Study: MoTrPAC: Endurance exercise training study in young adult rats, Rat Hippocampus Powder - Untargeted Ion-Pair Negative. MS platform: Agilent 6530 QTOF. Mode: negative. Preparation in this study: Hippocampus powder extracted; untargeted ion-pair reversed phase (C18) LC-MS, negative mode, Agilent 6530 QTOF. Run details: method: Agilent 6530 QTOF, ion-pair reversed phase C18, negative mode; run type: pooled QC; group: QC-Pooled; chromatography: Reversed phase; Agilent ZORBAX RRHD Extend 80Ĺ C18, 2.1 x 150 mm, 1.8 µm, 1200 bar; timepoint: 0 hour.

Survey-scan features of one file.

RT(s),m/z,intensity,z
131,333.143,2.2e3,-
131,568.224,1.6e3,-
131,459.119,1.5e3,-
131,383.126,1.4e3,-
132,530.185,1.6e3,-
132,536.206,1.3e3,-
132,639.298,1.2e3,-
132,289.185,1.1e3,-
133,215.065,2.0e3,-
133,480.204,1.9e3,-
133,628.043,1.9e3,-
133,562.206,1.7e3,-
133,486.222,1.6e3,-
133,250.951,1.4e3,-
133,304.101,1.3e3,-
134,325.042,1.6e3,-
135,458.102,1.4e3,-
136,1062.016,1.0e3,-
137,616.090,1.6e3,-
137,556.972,1.5e3,-
138,452.083,2.4e3,-
139,424.137,2.9e3,-
139,529.176,2.5e3,-
139,541.129,2.5e3,-
139,212.090,1.9e3,-
139,637.238,1.1e3,-
140,676.232,1.7e3,-
140,124.008,1.6e3,-
140,494.108,1.5e3,-
140,725.173,1.4e3,-
140,599.140,1.2e3,-
140,641.087,1.2e3,-
140,687.160,1.2e3,-
140,698.101,1.1e3,-
141,523.156,3.5e3,-
141,365.169,3.4e3,-
141,747.305,1.4e3,-
141,617.115,1.4e3,-
141,705.134,1.4e3,-
141,753.327,1.3e3,-
141,618.222,1.3e3,-
141,651.189,1.1e3,-
141,700.224,1.1e3,-
141,682.257,1.0e3,-
142,430.224,4.4e3,-
142,512.226,3.9e3,1
142,518.246,3.7e3,1
142,359.150,3.5e3,-
142,402.159,3.4e3,-
142,558.163,3.3e3,1
142,447.172,2.6e3,-
142,612.202,2.1e3,-
142,665.304,2.1e3,-
142,448.194,1.9e3,-
142,607.293,1.9e3,-
142,601.272,1.8e3,-
142,718.255,1.8e3,-
142,595.339,1.7e3,-
142,536.219,1.7e3,-
142,742.395,1.6e3,-
142,878.257,1.6e3,-
142,683.273,1.5e3,-
142,470.056,1.5e3,-
142,423.083,1.5e3,-
142,543.124,1.3e3,-
142,708.312,1.3e3,-
142,200.056,1.3e3,-
142,517.140,1.2e3,-
142,610.200,1.2e3,-
142,713.221,1.2e3,-
142,534.217,1.2e3,-
142,583.153,1.0e3,-
142,700.109,1.0e3,-
143,714.246,3.6e3,-
143,289.184,3.4e3,-
143,702.294,3.3e3,-
143,643.173,3.2e3,-
143,631.219,3.2e3,-
143,441.153,2.9e3,-
143,594.229,2.8e3,1
143,583.300,2.7e3,-
143,647.182,2.6e3,-
143,564.180,2.6e3,-
143,589.319,2.6e3,-
143,130.088,2.5e3,-
143,600.249,2.5e3,-
143,720.265,2.3e3,-
143,671.322,2.1e3,-
143,530.198,2.0e3,-
143,459.126,1.9e3,-
143,442.262,1.9e3,-
143,110.025,1.8e3,-
143,432.072,1.8e3,-
143,649.191,1.7e3,-
143,796.249,1.6e3,-
143,699.115,1.6e3,-
143,855.371,1.5e3,-
143,778.278,1.5e3,-
143,694.203,1.5e3,-
143,524.265,1.5e3,-
143,465.146,1.2e3,-
143,377.121,1.2e3,-
143,867.319,1.2e3,-
143,492.094,1.1e3,-
143,523.053,1.1e3,-
143,949.321,1.1e3,-
143,698.114,1.1e3,-
143,454.215,1.0e3,-
144,478.141,4.9e3,1
144,561.170,4.5e3,1
144,696.274,2.8e3,1
144,543.198,2.5e3,-
144,567.188,2.2e3,-
144,555.235,2.1e3,-
144,288.076,2.1e3,-
144,623.131,2.0e3,-
144,572.100,1.8e3,-
144,676.136,1.7e3,-
144,689.294,1.7e3,-
144,569.186,1.6e3,-
144,111.021,1.5e3,-
144,645.172,1.5e3,-
144,716.244,1.4e3,-
144,815.264,1.3e3,-
144,770.190,1.3e3,-
144,849.350,1.3e3,-
144,412.113,1.3e3,-
144,781.116,1.2e3,-
145,625.200,3.9e3,1
145,509.116,3.1e3,-
145,662.187,1.8e3,-
145,707.202,1.7e3,-
145,713.213,1.5e3,-
145,574.100,1.4e3,-
145,809.247,1.1e3,-
145,707.122,1.1e3,-
145,570.141,1.0e3,-
145,524.160,1.0e3,-
146,430.077,3.5e3,1
146,512.080,3.2e3,-
146,472.125,3.0e3,-
146,543.050,1.8e3,-
146,490.100,1.8e3,-
146,696.121,1.5e3,-
146,514.074,1.3e3,-
146,665.162,1.2e3,-
146,576.159,1.2e3,-
146,132.924,1.2e3,-
146,681.136,1.1e3,-
146,115.921,1.1e3,-
146,616.074,1.1e3,-
146,388.051,1.1e3,-
147,554.127,3.2e3,1
147,509.112,2.9e3,-
147,325.064,2.3e3,-
147,605.158,2.0e3,-
147,540.037,1.5e3,-
147,545.043,1.4e3,-
147,653.201,1.2e3,-
147,416.016,1.2e3,-
148,359.003,3.4e3,-
148,576.109,2.5e3,1
148,360.999,2.4e3,-
148,534.075,2.4e3,-
148,505.036,1.9e3,-
148,560.147,1.8e3,-
148,536.056,1.7e3,-
148,500.123,1.3e3,-
148,674.134,1.2e3,-
149,441.006,3.0e3,-
149,134.047,3.0e3,-
149,423.034,2.5e3,-
149,401.052,2.2e3,-
149,483.054,1.6e3,-
149,552.058,1.5e3,-
149,710.035,1.5e3,-
149,546.041,1.4e3,-
149,523.012,1.2e3,-
150,130.945,2.9e3,-
150,528.069,1.5e3,-
150,965.993,1.4e3,-
150,540.102,1.3e3,-
150,634.067,1.0e3,-
151,534.085,2.2e3,-
151,982.994,1.8e3,-
151,370.080,1.6e3,-
151,720.973,1.4e3,-
151,692.068,1.2e3,-
151,728.020,1.1e3,-
152,538.991,1.7e3,-
152,99.926,1.6e3,-
152,523.007,1.4e3,-
152,581.018,1.3e3,-
152,516.991,1.2e3,-
152,792.036,1.2e3,-
152,407.067,1.1e3,-
154,632.954,1.1e3,-
155,158.940,3.6e3,-
155,299.007,1.8e3,-
155,716.952,1.0e3,-
156,463.012,2.3e3,-
156,381.009,1.4e3,-
156,802.975,1.2e3,-
156,234.976,1.0e3,-
157,562.986,1.4e3,-
158,1038.933,2.1e3,1
158,638.971,2.1e3,-
158,538.997,1.9e3,-
158,640.967,1.6e3,-
158,714.960,1.3e3,-
158,656.943,1.3e3,-
158,658.940,1.0e3,-
159,498.984,1.7e3,-
159,474.968,1.7e3,-
159,516.954,1.7e3,1
159,620.999,1.6e3,-
159,456.997,1.2e3,-
159,532.924,1.1e3,-
159,614.922,1.1e3,-
160,556.971,3.1e3,-
160,217.003,2.5e3,-
160,580.987,1.4e3,-
160,574.953,1.4e3,-
160,576.940,1.1e3,-
160,732.929,1.0e3,-
161,480.985,2.7e3,-
161,216.854,2.5e3,-
161,374.993,1.5e3,-
161,545.015,1.2e3,-
161,482.981,1.1e3,-
161,554.972,1.1e3,-
161,680.959,1.0e3,-
162,598.956,1.6e3,-
163,714.894,1.0e3,-
164,117.929,1.1e3,-
166,558.965,1.2e3,-
166,616.928,1.1e3,-
167,610.908,1.2e3,-
167,638.895,1.0e3,-
168,456.992,1.1e3,-
171,476.966,1.1e3,-
172,1037.931,4.2e3,-
178,129.061,1.0e3,-
180,1051.946,1.1e3,-
181,217.854,1.0e3,-
184,574.943,1.0e3,-
191,538.999,1.0e3,-
193,498.983,1.2e3,-
193,234.976,1.2e3,-
194,516.952,1.1e3,-
196,598.956,1.4e3,-
197,640.951,1.3e3,-
198,616.929,1.1e3,-
201,158.939,4.3e3,-
201,574.945,1.0e3,-
206,141.017,1.2e3,-
206,576.942,1.2e3,-
207,516.959,1.0e3,-
210,529.924,1.4e3,-
211,102.976,1.1e3,-
213,1079.942,1.4e3,-
214,436.108,2.2e3,1
214,267.074,2.1e3,-
214,535.154,2.1e3,-
215,522.063,1.1e3,-
215,617.098,1.1e3,-
217,247.973,1.2e3,-
218,165.960,1.3e3,-
219,100.934,3.2e3,-
220,227.961,4.1e3,-
222,678.063,1.7e3,-
222,133.924,1.4e3,-
223,246.973,4.1e3,-
224,128.036,4.5e3,-
225,478.099,1.5e3,-
225,293.099,1.2e3,-
226,98.025,1.7e3,-
226,349.018,1.6e3,-
226,346.012,1.1e3,-
227,315.081,2.5e3,-
227,181.977,1.4e3,-
227,1067.047,1.3e3,-
228,243.977,1.7e3,-
231,369.001,1.1e3,-
236,522.063,1.3e3,-
237,337.062,1.7e3,-
237,537.028,1.3e3,-
238,718.017,1.3e3,1
239,725.032,1.1e3,-
240,515.046,1.8e3,-
240,700.046,1.5e3,1
241,429.137,1.7e3,1
241,706.062,1.0e3,1
241,906.028,1.0e3,-
242,353.028,1.9e3,-
242,907.028,1.2e3,1
245,538.031,1.1e3,-
247,216.855,1.4e3,-
248,116.929,4.7e3,1
248,158.939,3.2e3,-
249,199.851,1.2e3,-
253,698.214,1.6e3,-
254,415.121,1.6e3,-
255,100.934,4.0e3,-
256,317.981,1.5e3,-
256,622.001,1.2e3,-
256,442.070,1.2e3,-
256,126.966,1.1e3,-
257,125.966,3.4e3,-
257,320.988,2.0e3,-
257,113.926,1.5e3,-
257,88.040,1.2e3,-
257,309.031,1.1e3,-
257,636.965,1.0e3,1
258,436.053,4.7e3,1
258,318.986,1.7e3,-
258,639.973,1.0e3,-
259,133.924,1.3e3,-
259,131.916,1.0e3,-
260,458.034,1.0e3,-
261,472.999,1.0e3,-
263,165.006,1.5e3,-
266,365.136,1.7e3,1
268,498.174,2.1e3,-
268,216.854,1.2e3,-
278,164.072,1.4e3,-
279,199.851,1.7e3,-
280,1037.931,2.3e3,1
280,442.083,1.5e3,-
280,351.132,1.2e3,-
280,404.065,1.1e3,-
281,102.976,2.3e3,-
281,337.027,1.1e3,-
285,118.925,2.2e3,-
286,620.137,1.1e3,-
287,606.039,1.7e3,-
288,1079.941,1.7e3,-
289,141.017,1.9e3,-
291,569.103,3.3e3,-
291,117.929,1.0e3,-
292,645.089,1.8e3,-
292,652.180,1.7e3,1
292,956.975,1.0e3,-
292,607.038,1.0e3,-
293,428.027,4.9e3,1
293,634.153,1.7e3,-
293,997.187,1.6e3,-
293,627.018,1.4e3,-
294,975.207,2.8e3,1
294,365.919,1.2e3,-
294,601.040,1.1e3,-
295,383.114,1.1e3,-
295,130.944,2.6e3,-
295,603.040,1.6e3,1
297,159.940,1.5e3,-
297,660.054,1.1e3,-
298,134.895,1.1e3,-
300,658.946,1.1e3,-
300,234.976,1.1e3,-
301,132.924,1.0e3,-
302,511.953,1.0e3,-
305,556.971,1.1e3,-
306,429.949,1.0e3,-
307,529.925,1.4e3,-
308,425.081,1.0e3,-
309,274.105,1.2e3,-
310,467.035,1.8e3,-
311,913.095,1.4e3,-
312,544.979,2.5e3,1
312,217.003,1.7e3,-
312,557.983,1.1e3,-
313,543.022,2.0e3,-
314,891.114,2.4e3,-
314,560.992,1.2e3,-
314,933.161,1.1e3,-
315,1051.946,1.2e3,-
315,558.992,1.0e3,-
318,159.940,1.5e3,-
322,333.059,2.8e3,-
324,135.030,2.8e3,-
326,241.012,1.8e3,-
329,210.044,1.4e3,-
330,417.948,2.4e3,-
330,449.973,1.6e3,-
331,435.959,4.0e3,1
331,595.937,2.7e3,-
331,517.977,2.3e3,-
331,499.966,1.8e3,-
331,469.037,1.5e3,-
331,399.938,1.2e3,-
331,695.963,1.1e3,-
332,547.083,4.4e3,-
332,465.065,3.0e3,-
332,569.064,2.6e3,-
332,447.960,1.8e3,-
332,696.972,1.6e3,-
332,843.112,1.1e3,-
333,189.004,2.2e3,-
334,449.071,2.5e3,-
334,347.026,1.7e3,-
